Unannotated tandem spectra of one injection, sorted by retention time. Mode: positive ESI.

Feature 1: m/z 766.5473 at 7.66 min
strong (>30%): 766.5469
medium (5-30%): 510.3030 538.3320 524.3165
weak (<5%): 539.3389 511.3048 138.0295 226.0536 525.3231 144.0400 366.3306 194.9840 204.0685 168.0420 540.3416 437.1939 186.0605 311.2819 309.2597 521.4543

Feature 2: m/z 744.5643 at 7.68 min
strong (>30%): 138.0298 204.0682 283.2506 168.0435 186.0561 742.5262
medium (5-30%): 126.0283 144.0415 311.2846 340.3100 255.2175 284.2532 205.0710 139.0339 194.9831 169.0481 312.2825 368.3482
weak (<5%): 187.0596 618.5392 380.3080 256.2188 98.0280 309.2660 84.0130 341.3150 127.0318 127.0132 170.0462 96.9986 145.0432 523.4744 96.0141 352.2697 399.1909 460.2693

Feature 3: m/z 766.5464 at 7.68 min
strong (>30%): 766.5477
medium (5-30%): 538.3303 510.3028 524.3211
weak (<5%): 511.3087 539.3357 226.0519 138.0296 283.2499 194.9839 126.0274 525.3212 284.2544 285.2283 563.4606 198.9559 521.4565 186.0565 284.1006 144.0410 437.1920 512.3192 80.9133 205.0264 309.2662 359.1750

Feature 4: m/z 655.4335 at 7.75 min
strong (>30%): 655.4329 460.2900 461.2926
medium (5-30%): 445.2659 446.2680
weak (<5%): 462.3003 478.3055 417.2345 163.9849 443.2899 495.4286 226.9355 360.1860 517.4211 255.1188 228.1356 120.9369

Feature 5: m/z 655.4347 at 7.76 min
strong (>30%): 655.4346 460.2914 461.2934
medium (5-30%): 445.2654 446.2683
weak (<5%): 462.3015 163.9862 495.4376 443.2859 360.1847 255.1177 447.2761 417.2334 615.4042 311.2804 228.1358 478.2973 184.8656 479.3038 463.2709 501.3250 653.2794 64.9420 197.9063

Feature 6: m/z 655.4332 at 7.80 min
strong (>30%): 655.4318 460.2902
medium (5-30%): 461.2934 445.2674 446.2696 462.2955 495.4349
weak (<5%): 255.1204 163.9828 417.2361 478.3024 418.2434 653.2729 80.9158 283.2446 517.4030 479.3028 228.1350 496.4407 653.3770

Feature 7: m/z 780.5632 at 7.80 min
strong (>30%): 780.5618
medium (5-30%): 524.3171 538.3318 525.3242
weak (<5%): 539.3324 138.0273 204.0702 535.4702 194.9854 126.0282 184.0571 168.0456 284.1006 107.9389 359.0183 186.0548 226.9346 435.2810

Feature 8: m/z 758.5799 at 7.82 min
strong (>30%): 204.0672 138.0293 168.0429 186.0561 126.0278
medium (5-30%): 144.0406 756.5395 205.0724 355.0622 194.9835 139.0321 311.2819 187.0569 299.0516 169.0470 354.3268
weak (<5%): 223.0461 283.2532 285.0004 206.0719 269.2337 225.0286 98.0308 297.2708 755.4794 300.0465 266.0266 284.2544 355.3337 356.0641 371.0972 127.0122 359.0245 757.0317 226.9348 207.0117

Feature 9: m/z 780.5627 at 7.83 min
strong (>30%): 780.5627
medium (5-30%): 524.3189 538.3325
weak (<5%): 525.3240 539.3415 138.0284 126.0282 535.4726 226.0511 437.1844 184.0527 186.0574 168.0424 284.1003 198.9555

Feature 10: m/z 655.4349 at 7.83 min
strong (>30%): 655.4373 460.2926 445.2622
medium (5-30%): 163.9874 495.4422 461.2966 263.1308 360.1812 653.6007 446.2709 193.0655

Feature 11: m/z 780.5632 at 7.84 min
strong (>30%): 780.5644
medium (5-30%): 524.3180 538.3340
weak (<5%): 525.3221 138.0289 126.0283 284.0966 539.3373 226.0474 186.0573 540.3392 535.4640 299.0520 526.3239 64.9423 139.0334 107.9386

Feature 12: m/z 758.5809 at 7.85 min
strong (>30%): 204.0683 138.0291 186.0557 168.0432
medium (5-30%): 126.0285 144.0410 205.0708 139.0314 194.9851 169.0461 355.0611 187.0564 756.5404 223.0447
weak (<5%): 297.2663 299.0473 300.0502 108.9996 266.0222 356.0642 84.0114 225.0269 359.0266 127.0361 284.9957 373.0787 429.0832 755.4914 96.0150 145.0442 281.0282 285.9925 757.0275 265.0940 340.3101 184.8675

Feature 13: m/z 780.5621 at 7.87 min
strong (>30%): 780.5636
medium (5-30%): 524.3168 538.3326
weak (<5%): 138.0280 525.3228 437.1875 126.0283 226.0534 535.4655 539.3314 144.0398 226.9320 778.4003 186.0555 204.0673 540.3417 577.4802 777.5139

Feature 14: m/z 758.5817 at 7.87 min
strong (>30%): 204.0676 138.0292 168.0435 186.0556 126.0281 144.0404
medium (5-30%): 355.0601 756.5353 205.0703 299.0521 283.2500 194.9835 359.0223 223.0469 187.0609 356.0588 169.0484 139.0351 281.0356 225.0258 269.2360 297.2675 429.0860
weak (<5%): 127.0112 140.0447 757.0322 563.5085 340.3106 184.0520 755.8471 371.0935 297.0683 127.0321 311.2857 326.3005 81.0005

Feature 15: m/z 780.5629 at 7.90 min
strong (>30%): 780.5640
medium (5-30%): 524.3150 538.3341
weak (<5%): 138.0301 525.3199 539.3358 126.0289 204.0688 226.0507 168.0424 535.4715 540.3475 186.0509 536.4662 356.0653 437.1892

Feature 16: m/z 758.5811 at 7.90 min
strong (>30%): 204.0682 138.0298 168.0435 186.0560 126.0285
medium (5-30%): 144.0411 355.0605 299.0505 223.0464 194.9831 205.0711 139.0331 187.0565 371.0956
weak (<5%): 169.0488 756.5499 225.0277 284.9987 756.5223 757.0314 357.0593 84.0101 372.0905 356.0617 429.0832 281.0391 359.0226 297.2749 341.0084 167.0345 123.0140 283.2524 286.0144 98.0272 127.0117 224.0459

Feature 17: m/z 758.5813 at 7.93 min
strong (>30%): 204.0673 138.0296 186.0558 168.0428
medium (5-30%): 126.0285 144.0410 355.0604 194.9829 139.0332 299.0502 371.0918 205.0683 187.0600 223.0461 359.0197
weak (<5%): 356.0594 281.0391 284.9953 169.0500 98.0296 225.0226 300.0593 170.0469 563.5059 756.5213 145.0454 757.0474 430.0935 226.0248 266.0244 266.9878 90.9451

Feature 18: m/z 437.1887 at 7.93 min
strong (>30%): 437.1875
medium (5-30%): 229.1353 267.0987
weak (<5%): 303.1060

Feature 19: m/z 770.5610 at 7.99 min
strong (>30%): 311.2834 283.2509 770.5593 340.3113 368.3437
medium (5-30%): 312.2880 266.0233 767.1660 284.2557 646.5764 194.9831 408.3393 380.3073 768.5020 369.3415 409.3437 768.1530 226.9331
weak (<5%): 647.5652 341.3101 473.2659 381.3062 767.4917 158.9386 285.2549

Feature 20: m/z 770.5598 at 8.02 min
strong (>30%): 311.2845 283.2509 770.5607 368.3453 340.3113
medium (5-30%): 312.2876 284.2536 646.5740 408.3410 380.3045 266.0250 341.3150 369.3480 194.9832
weak (<5%): 204.0655 647.5807 226.9330 285.2551 767.1577 370.3578 488.2954 648.5947 437.1955 524.4764 767.4836 138.0305 409.3402 198.9545 158.9398 601.5093 768.1478 301.8819

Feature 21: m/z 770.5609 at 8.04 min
strong (>30%): 283.2500 311.2831 770.5596 340.3117
medium (5-30%): 368.3453 312.2859 284.2548 341.3144 646.5688 369.3461 266.0252 226.9318 380.3042 647.5827 194.9817 408.3397 168.0447
weak (<5%): 204.0683 767.4833 138.0294 524.4745 126.0277 381.3104 285.2574 218.8991 196.9744 768.5120

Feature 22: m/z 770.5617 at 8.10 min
strong (>30%): 311.2826 770.5622 283.2503 340.3113 368.3438
medium (5-30%): 312.2853 408.3413 284.2540 369.3486 266.0266 341.3174 138.0319 524.4775 380.3095 194.9817 767.5000 186.0558 768.4878 646.5751 204.0674
weak (<5%): 126.0293 196.9724 168.0441 139.0329 313.2930 248.0065 226.9313 285.2534 342.3236 647.5862 309.2633

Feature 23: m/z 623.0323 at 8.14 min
strong (>30%): 540.0048 623.0319 477.9856 558.0148
medium (5-30%): 393.9636 475.9895 455.9841 541.0104 413.9699 415.9674 331.9441 351.9505 457.9758 289.9332
weak (<5%): 559.0231 478.9832 353.9478 309.9403

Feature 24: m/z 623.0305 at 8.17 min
strong (>30%): 540.0051 623.0322 477.9844
medium (5-30%): 558.0157 475.9874 393.9636 455.9819 331.9430 415.9644 541.0058 413.9742 351.9501 289.9290 395.9599 269.9233 287.9353
weak (<5%): 329.9494 457.9756 352.9413 391.9668 125.9649

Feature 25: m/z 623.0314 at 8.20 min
strong (>30%): 623.0314 540.0046 477.9832 558.0165
medium (5-30%): 393.9628 475.9896 455.9839 415.9663 413.9699 331.9429 541.0047 457.9788 351.9470 289.9349 353.9501 373.9554 349.9540
weak (<5%): 411.9751 395.9625

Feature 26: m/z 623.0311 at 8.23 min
strong (>30%): 540.0045 623.0310 477.9861 558.0149
medium (5-30%): 393.9649 455.9832 475.9900 413.9697 415.9645 289.9293 541.0038 351.9518 457.9786 331.9423 269.9246 248.9643 373.9584
weak (<5%): 371.9612 353.9489 291.9264 559.0164 354.9366

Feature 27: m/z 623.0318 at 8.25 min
strong (>30%): 623.0317 540.0043 477.9853 558.0161
medium (5-30%): 455.9815 393.9615 475.9918 413.9708 331.9449 415.9645 541.0065 289.9301 351.9510 411.9719 269.9247
weak (<5%): 353.9478 391.9631 395.9573

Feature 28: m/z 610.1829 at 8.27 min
strong (>30%): 355.0595 239.0782 299.0482 356.0628 284.9976
medium (5-30%): 149.0207 357.0571 167.0338 240.0826 221.0673 281.0368 285.9976 344.9651 300.0453 608.6710 400.9790 418.9892 268.9760 168.0403 147.0424 226.9344 91.0256 241.0738 345.9649 225.0304 419.9881 266.9893 175.0135 286.9985 64.9452 222.0695

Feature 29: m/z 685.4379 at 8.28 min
strong (>30%): 685.4370
weak (<5%): 685.3246

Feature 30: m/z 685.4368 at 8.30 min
strong (>30%): 685.4368

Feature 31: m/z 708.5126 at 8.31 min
strong (>30%): 495.2641 663.4524 607.3892 551.3264 608.3938 552.3322 664.4584 496.2652
medium (5-30%): 439.1940 553.3301 609.4032 158.9407 665.4597 226.9373 383.1371 497.2706
weak (<5%): 705.3696 705.4675 706.3596

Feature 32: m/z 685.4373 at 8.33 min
strong (>30%): 685.4370

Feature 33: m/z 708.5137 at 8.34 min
strong (>30%): 495.2623 551.3265 607.3917 663.4520 608.3932 552.3301 664.4560 496.2669
medium (5-30%): 439.1987 609.3973 665.4573 553.3335 705.4835 497.2759 440.2020
weak (<5%): 226.9346 437.1928 158.9399 176.0101

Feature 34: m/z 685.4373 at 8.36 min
strong (>30%): 685.4372

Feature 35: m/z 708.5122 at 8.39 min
strong (>30%): 495.2620 551.3265 607.3902 663.4528 552.3299 664.4570 608.3951
medium (5-30%): 496.2691 439.1964 609.3935 665.4669 497.2643 440.2006
weak (<5%): 553.3279 226.9365 158.9436 705.3639 216.9050 495.2032 197.9746 687.4801 90.9489 175.0077

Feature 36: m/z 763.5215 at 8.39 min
strong (>30%): 101.0406 523.4694
medium (5-30%): 158.9418 226.9325 524.4753 102.0455 551.3341 102.0993
weak (<5%): 663.4534

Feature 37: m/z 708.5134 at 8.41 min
strong (>30%): 495.2635 551.3273 607.3906 663.4515 608.3938
medium (5-30%): 664.4583 496.2649 552.3287 439.1969 609.3985 440.2017 665.4554
weak (<5%): 553.3373 497.2736 226.9346 158.9417 437.1945 554.3331 383.1346

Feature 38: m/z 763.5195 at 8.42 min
strong (>30%): 101.0407
medium (5-30%): 523.4689 551.3289 158.9414 495.2648 608.3916 607.3947 102.0980 663.4551 226.9317 102.0441
weak (<5%): 525.4743

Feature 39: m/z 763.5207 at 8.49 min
strong (>30%): 101.0406 523.4684
medium (5-30%): 226.9318 524.4720 158.9383 663.4560 102.0445
weak (<5%): 551.3221 495.2670 437.1870

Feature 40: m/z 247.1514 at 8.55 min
strong (>30%): 124.0599
medium (5-30%): 148.0627 165.0921 107.0306
weak (<5%): 83.0285 125.0638 65.9989 189.0925

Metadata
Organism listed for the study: Skin microbe isolates
Instrument: impact HD
Sample: extract: SPE HLB, 100% MeOH elution; setting: human skin isolate; material: culture extract of skin isolate; medium: TSB
Data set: Human Skin Microbiome Isolates
Accession: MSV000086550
